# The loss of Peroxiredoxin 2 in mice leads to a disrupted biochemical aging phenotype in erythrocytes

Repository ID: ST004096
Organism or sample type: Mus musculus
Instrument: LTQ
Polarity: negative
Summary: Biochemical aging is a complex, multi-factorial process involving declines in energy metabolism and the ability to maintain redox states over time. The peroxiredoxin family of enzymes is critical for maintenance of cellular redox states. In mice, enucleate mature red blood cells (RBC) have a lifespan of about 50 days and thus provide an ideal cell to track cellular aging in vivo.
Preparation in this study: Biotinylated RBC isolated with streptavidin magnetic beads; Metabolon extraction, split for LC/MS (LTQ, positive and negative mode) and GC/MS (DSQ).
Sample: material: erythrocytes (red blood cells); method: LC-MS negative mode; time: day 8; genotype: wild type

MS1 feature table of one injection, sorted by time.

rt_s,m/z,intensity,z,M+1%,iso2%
325,740.8,1.7e3,-,-,-
326,637.0,1.3e4,-,-,-
326,650.7,1.2e4,-,-,-
326,500.4,1.1e4,-,-,-
326,520.5,9.2e3,-,-,-
326,432.3,9.1e3,-,-,-
326,430.3,8.7e3,-,-,-
326,244.3,8.5e3,-,-,-
326,431.3,7.8e3,-,-,-
326,862.6,7.5e3,-,-,-
326,461.3,7.4e3,-,-,-
326,603.2,6.3e3,-,-,-
326,706.9,6.2e3,-,-,-
326,350.4,6.2e3,-,-,-
326,362.1,4.9e3,-,-,-
326,696.3,4.9e3,-,-,-
326,462.5,4.2e3,-,-,-
326,677.8,4.1e3,-,-,-
326,605.7,3.8e3,-,-,-
326,450.4,3.7e3,-,-,-
326,611.3,3.3e3,-,-,-
326,582.7,1.1e4,-,-,-
326,104.3,9.6e3,-,-,-
326,492.3,9.5e3,-,-,-
326,670.2,8.0e3,-,-,-
326,506.6,7.5e3,-,-,-
326,362.8,6.2e3,-,-,-
326,750.7,5.7e3,-,-,-
326,563.5,5.6e3,-,-,-
326,493.3,5.3e3,-,-,-
326,675.9,5.3e3,-,-,-
326,335.5,5.2e3,-,-,-
326,178.1,4.9e3,-,-,-
326,870.1,4.9e3,-,-,-
326,737.4,4.8e3,-,-,-
326,526.1,4.8e3,-,-,-
326,449.6,3.9e3,-,-,-
326,547.2,2.6e3,-,-,-
326,399.0,1.2e4,-,-,-
326,440.4,1.1e4,-,-,-
